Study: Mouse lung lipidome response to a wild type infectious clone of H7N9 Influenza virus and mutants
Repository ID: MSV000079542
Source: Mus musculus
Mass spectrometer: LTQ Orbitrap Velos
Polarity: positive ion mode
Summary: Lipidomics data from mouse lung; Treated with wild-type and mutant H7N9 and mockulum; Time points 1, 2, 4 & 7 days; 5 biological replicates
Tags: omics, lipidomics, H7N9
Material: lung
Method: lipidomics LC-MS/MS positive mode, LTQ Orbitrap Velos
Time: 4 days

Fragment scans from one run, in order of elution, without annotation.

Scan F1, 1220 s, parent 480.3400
strong (>30%): 462.3280
medium (5-30%): 104.0838 181.0227 240.0859 272.9981 339.2785 417.2547 435.3132 463.3477
weak (<5%): 184.0488 274.0487 293.1007 307.2205 350.2439 419.2460 421.1678 422.2479 434.5171

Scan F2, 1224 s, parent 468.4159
strong (>30%): 423.4487 436.5282 450.3589 451.3936
medium (5-30%): 327.3215 387.4076 405.3590 408.4574 409.3624 424.2890 437.4447
weak (<5%): 155.0804 279.2121 335.2495 337.3274 351.6671 357.1987 369.2866 407.3692 411.3026 412.1797 413.1488 421.2139 432.4256 433.3936

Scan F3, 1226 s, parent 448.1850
strong (>30%): 372.0860 403.9119
medium (5-30%): 371.1237 431.3564
weak (<5%): 430.3767 433.1455

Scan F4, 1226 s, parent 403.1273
strong (>30%): 283.2632 284.2663
medium (5-30%): 202.2173 297.1859 367.2628
weak (<5%): 123.0401 123.1179 127.1403 172.0077 190.1180 197.0777 209.1313 210.8791 220.0434 331.2059 333.1615 339.9277 343.1964

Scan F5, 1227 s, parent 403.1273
strong (>30%): 283.2142 284.2753 385.1642
medium (5-30%): 202.1948 311.2339 329.1765 333.2582 340.3091 342.4050 343.0946 344.2344 357.4120 358.2617 361.0443 367.1039 368.2377 386.1638
weak (<5%): 197.0434 235.1308 275.1112 297.0988 298.1281 313.1848 321.1555 339.2758 345.2111 347.2105 371.3742

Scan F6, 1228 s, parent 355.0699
strong (>30%): 285.0097 286.0098
medium (5-30%): 266.9993 267.9994 355.0702
weak (<5%): 268.9785 269.9781 340.0388

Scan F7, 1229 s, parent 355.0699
strong (>30%): 267.0137 268.0192
medium (5-30%): 264.2580 286.0666 296.1493 311.2626 338.3099 339.2477 340.0857
weak (<5%): 175.2148 176.1943 246.2923 263.2884 269.0381 281.3301 285.0788 337.2798

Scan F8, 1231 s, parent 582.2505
strong (>30%): 377.0915 433.1538
medium (5-30%): 184.0732 244.9975 321.0289
weak (<5%): 421.2097 441.3220

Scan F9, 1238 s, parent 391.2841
strong (>30%): 113.0884 148.9517 279.1086
medium (5-30%): 166.9892 261.0049 373.4018
weak (<5%): 345.3596 346.2462

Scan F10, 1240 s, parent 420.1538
strong (>30%): 266.2633
medium (5-30%): 171.1021 357.1750 402.3355 403.2838
weak (<5%): 127.0974 169.0189 276.2345 290.2025 341.3015 362.2738 375.3147 401.3117

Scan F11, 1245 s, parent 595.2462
strong (>30%): 184.0501 454.4713 537.3502 577.4841
medium (5-30%): 195.0370 281.2975 361.7314 400.3699 421.4043 453.3969 457.4291 465.5372 483.2491 488.1498 497.4260 503.3200 505.3933 513.2765 517.8032 519.3339 534.5204 535.4377 549.5244 550.7016 559.4840 563.4506 578.5381 586.9794

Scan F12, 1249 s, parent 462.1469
strong (>30%): 445.1075
medium (5-30%): 399.2514 401.2880 417.1218 418.3341 419.3286 443.4877 444.3255
weak (<5%): 332.3754 373.4295 377.2488 381.1934 388.3334

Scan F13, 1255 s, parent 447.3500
strong (>30%): 141.0662 289.1073 431.1637
medium (5-30%): 99.1080 307.2063 343.1280 429.3662 430.2040
weak (<5%): 148.9412 165.0725 241.1300 287.2051 291.3015 293.3229 306.0239 335.2734 347.3174 349.2457 387.2832 393.1162 404.9111 412.2597

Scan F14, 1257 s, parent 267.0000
strong (>30%): 211.0200 249.1761
medium (5-30%): 123.1038 155.0439 169.0675 193.1755 207.1157 209.1119 221.2610 231.2227 239.2798 248.2911
weak (<5%): 113.1170 133.0667 139.0531 147.0532 153.0538 165.1409 167.2126 183.0704 185.1993 195.2289 197.1754 203.1732 225.1834 250.1206

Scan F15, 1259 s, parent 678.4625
strong (>30%): 620.4335
medium (5-30%): 183.9947 493.3442 537.5310 646.4474 660.4728 661.5549
weak (<5%): 341.2986 580.4359 588.3713 618.4042 619.2808 621.4418 622.4085 633.5892 634.6087 635.5176 642.4825

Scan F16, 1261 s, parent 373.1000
strong (>30%): 283.2632 284.2665
medium (5-30%): 285.0093 287.0064 357.0679
weak (<5%): 196.0385 197.0407 268.9964 286.0098

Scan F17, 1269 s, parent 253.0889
strong (>30%): 195.1006 210.9638 235.1084
medium (5-30%): 123.1459 137.1036 139.1091 141.1004 149.1387 169.0216 179.0913 193.1152 197.1524 217.2483
weak (<5%): 95.1093 135.0666 153.0725 165.1694 175.0842 177.0777 189.2298 193.9886 210.0574 225.2861 236.0523

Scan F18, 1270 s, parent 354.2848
strong (>30%): 103.0457 175.0573 337.2321
medium (5-30%): 266.9392 336.2697
weak (<5%): 309.1842

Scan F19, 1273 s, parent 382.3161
strong (>30%): 103.0271 175.1038 337.2561 364.2527
medium (5-30%): 319.2706 322.2978 347.2361 365.2159
weak (<5%): 87.0793 220.1639 222.2747 269.1410 275.3452 276.1616 283.2600 308.2758 323.2979 336.1938 341.0486

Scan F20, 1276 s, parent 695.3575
strong (>30%): 184.1188 309.3357 342.3847 354.0945 474.5195 509.4243 552.6633 632.5202 639.2720 677.5804 678.6756 686.3434
medium (5-30%): 291.1899 322.2291 414.1651 506.6563 510.5208 531.3475 534.1874 549.3846 553.4666 568.3896 590.5185 633.2631 634.5826 661.4386 663.5199 676.6205

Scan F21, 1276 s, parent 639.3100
strong (>30%): 527.1854 583.2485
medium (5-30%): 393.0862 394.0901 395.0926 526.1830 582.2450 639.3109
weak (<5%): 184.0730 337.0236 338.0262 339.0280 470.1210 471.1233 525.1750

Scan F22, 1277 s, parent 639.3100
strong (>30%): 582.3381 583.2320
medium (5-30%): 581.5000
weak (<5%): 526.2421 527.2217 584.0313

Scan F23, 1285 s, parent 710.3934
strong (>30%): 525.3866 637.3397 692.5085
medium (5-30%): 184.0228 442.4470 539.1432 566.3915 569.3828 570.3334 596.2494 612.5293 638.2159 639.1758 647.3800 651.0151 654.4380 666.4033 667.6292 669.4620 674.4977 677.6060 678.4602 691.8931 693.4648 699.0193
weak (<5%): 291.0323 475.3371 623.3582

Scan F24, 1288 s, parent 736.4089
strong (>30%): 184.0409 718.9648
medium (5-30%): 551.5944 595.5023 637.4305 704.5975
weak (<5%): 185.0044 186.1221 419.4835 550.9884 552.3978 638.4119 673.6099 676.4023 683.7012 686.5236 692.6901 695.3501 700.3837 719.8046

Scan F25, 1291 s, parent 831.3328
strong (>30%): 116.9681 184.0732 195.0359
medium (5-30%): 469.0978 525.1614
weak (<5%): 96.9744 103.8691 137.8401 219.0068 261.2329 264.8574 293.6958 352.4233 354.9953 363.8925 469.5646 625.5296 809.3792

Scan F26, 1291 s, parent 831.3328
strong (>30%): 194.9356
medium (5-30%): 646.6158 812.6473 813.6355
weak (<5%): 283.2776 645.6664 659.4062 733.6077 743.6864 744.5835 771.5465 794.8071 799.6044

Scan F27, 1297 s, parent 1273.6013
strong (>30%): 581.2213 637.2839
medium (5-30%): 525.2189

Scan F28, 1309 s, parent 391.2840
strong (>30%): 113.0821 148.9715 279.0935
medium (5-30%): 167.0436 251.0470 261.0402 373.2249
weak (<5%): 279.8874 331.3592 346.2136 355.4285 374.1468

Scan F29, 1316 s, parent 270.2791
strong (>30%): 158.1379
medium (5-30%): 252.2304 253.2104
weak (<5%): 225.1633 235.2646

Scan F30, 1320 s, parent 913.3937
strong (>30%): 653.5521 895.6687
medium (5-30%): 342.1276 651.5674 723.5485 728.6667 773.5013 783.5378 796.6764 810.5110 825.6154 826.6124 828.5431 832.7819 837.3722 851.7136 853.5582 854.6366 855.7673 863.6365 866.4340 868.7325 870.6105 877.4758 880.1735 881.6409 882.3381 894.7041

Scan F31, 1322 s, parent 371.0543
strong (>30%): 259.1255 328.9892 355.0579
medium (5-30%): 106.1212 128.9707 147.0098 195.0562 241.2020 295.0451 311.0354 325.2483 353.1995
weak (<5%): 203.0556 253.0037 268.2673 269.0389 308.2332 309.3072 312.9909 326.3072 330.0499 352.3225 354.2046

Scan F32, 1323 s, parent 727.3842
strong (>30%): 369.1835 613.2683 669.3313
medium (5-30%): 99.9334 115.8851 184.0743 313.1205 319.2160 509.3459 526.2066 542.2277 557.2040 604.0720 639.9960 660.9946 701.3353
weak (<5%): 114.8698 316.0430

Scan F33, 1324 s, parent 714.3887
strong (>30%): 369.1827 557.2057 613.2686 669.3312
medium (5-30%): 313.1200
weak (<5%): 181.0259 245.0932 283.1093 339.1721

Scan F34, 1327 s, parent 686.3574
strong (>30%): 183.9835 431.0826 669.3420
medium (5-30%): 355.0168 357.1452 429.1196 430.0647 432.0360 545.3654 546.3525 623.3520 641.3568 668.3121 670.2269
weak (<5%): 341.1813 341.9870 343.0085 370.9844 501.3293 588.6127 622.4878 626.3491 628.4377 651.4875 654.5435

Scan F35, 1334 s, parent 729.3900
strong (>30%): 671.3777
medium (5-30%): 631.5933 670.4332 697.4741 711.6510
weak (<5%): 425.3289 513.3544 588.5569 599.2767 617.2397 625.3817 642.4758 653.4196 669.4778 693.7808 710.9415

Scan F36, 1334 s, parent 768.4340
strong (>30%): 100.1122 369.1825 613.2681 669.3307
medium (5-30%): 184.0731 313.1198 557.2052
weak (<5%): 181.0258 283.1096

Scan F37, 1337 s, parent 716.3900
strong (>30%): 615.2750 671.3375
medium (5-30%): 184.0731 314.1234 369.1825 370.1858 371.1884 558.2095 559.2114 614.2713 670.3319
weak (<5%): 181.0257 283.1105 313.1206 315.1248 557.2096 613.2701

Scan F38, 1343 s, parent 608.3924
strong (>30%): 183.9766
medium (5-30%): 467.3593 590.3717
weak (<5%): 591.5044

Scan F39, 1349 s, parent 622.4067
strong (>30%): 183.9742 578.4733
medium (5-30%): 481.3592 577.4529 604.4028
weak (<5%): 566.2678 576.6741

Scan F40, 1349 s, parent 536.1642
strong (>30%): 149.0447 281.0510 299.0615 415.0363
medium (5-30%): 104.1071 167.0553 184.0729 221.0838 223.0632 239.0944 326.9653 341.0175 344.9759 359.0280
weak (<5%): 100.1120 147.0654 173.0809 225.0428 355.0689 503.1080

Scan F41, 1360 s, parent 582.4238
strong (>30%): 441.4015 524.3694 526.2043
medium (5-30%): 371.0740 439.4077 440.2538 519.4669 525.2426 527.1901 537.3964 564.3794 565.5020
weak (<5%): 470.2486 501.4254 523.3770 552.3333 573.2492

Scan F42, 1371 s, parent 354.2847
strong (>30%): 103.0519 175.0474 337.2198
medium (5-30%): 336.3348
weak (<5%): 266.9989 309.2500 319.3184

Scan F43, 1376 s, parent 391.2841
strong (>30%): 113.0448 148.9342 279.0538
medium (5-30%): 166.9616 195.0429 260.9929 373.3241
weak (<5%): 151.1340 250.9792 285.3046

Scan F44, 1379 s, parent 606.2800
strong (>30%): 321.9838 588.2745
medium (5-30%): 265.1660 267.9782 364.2206 465.2921 516.2546 546.3677 548.4397
weak (<5%): 184.0135 243.1269 266.1009 267.2364 293.2478 294.0722 321.2749 324.0471 508.4999 529.2552 532.5179 543.2458 545.3261 561.3362 574.4461 589.3533

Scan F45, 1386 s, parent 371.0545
strong (>30%): 259.1665 329.0040 355.0683
medium (5-30%): 129.1030 147.0286 194.9805 241.2137 294.9686 311.2499 353.0615
weak (<5%): 106.1355 111.0870 252.9688 260.0953 268.2924 269.0313 287.0771 307.2670 313.1274 325.3062 326.2055 329.9514

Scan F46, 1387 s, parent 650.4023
strong (>30%): 184.0233
medium (5-30%): 509.4235 592.4509 632.5143
weak (<5%): 633.5491

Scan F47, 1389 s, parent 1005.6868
strong (>30%): 903.0176 945.4845 973.7079 987.6422 988.7756
medium (5-30%): 352.3635 405.1151 457.3617 546.5738 631.4506 678.4301 749.9331 761.1881 761.8533 765.5885 780.6584 787.4877 812.1949 875.6727 895.4578 917.8066 918.4951 937.6876 944.0642 948.5802 962.5747 969.7039 976.8636

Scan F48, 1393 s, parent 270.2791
strong (>30%): 158.0841 252.1664 253.2271
medium (5-30%): 192.2078 210.2411 217.2259 224.1742 225.2802 226.0719 228.1810 234.2799
weak (<5%): 104.1053 138.9969 156.1078 166.1788 170.1403 182.1179 184.0754 187.1425 206.7539 211.1180 214.1699 235.2096 253.9883

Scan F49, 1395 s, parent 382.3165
strong (>30%): 103.0754
medium (5-30%): 364.3256
weak (<5%): 144.0748 166.0155 340.7036

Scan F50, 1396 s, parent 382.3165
strong (>30%): 103.0618 175.0793 337.2923 364.2935
medium (5-30%): 322.3726 365.2984
weak (<5%): 161.1243 211.1463 252.3088 268.1373 284.3217 324.3977 327.1541 336.2635

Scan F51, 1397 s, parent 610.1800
strong (>30%): 184.0733 285.0097 355.0699
medium (5-30%): 149.0449 185.0770 221.0843 239.0950 266.9995 281.0514 299.0619 400.9842 415.0370 418.9957
weak (<5%): 167.0554 225.0429 283.2635 341.3032 344.9772 469.3452
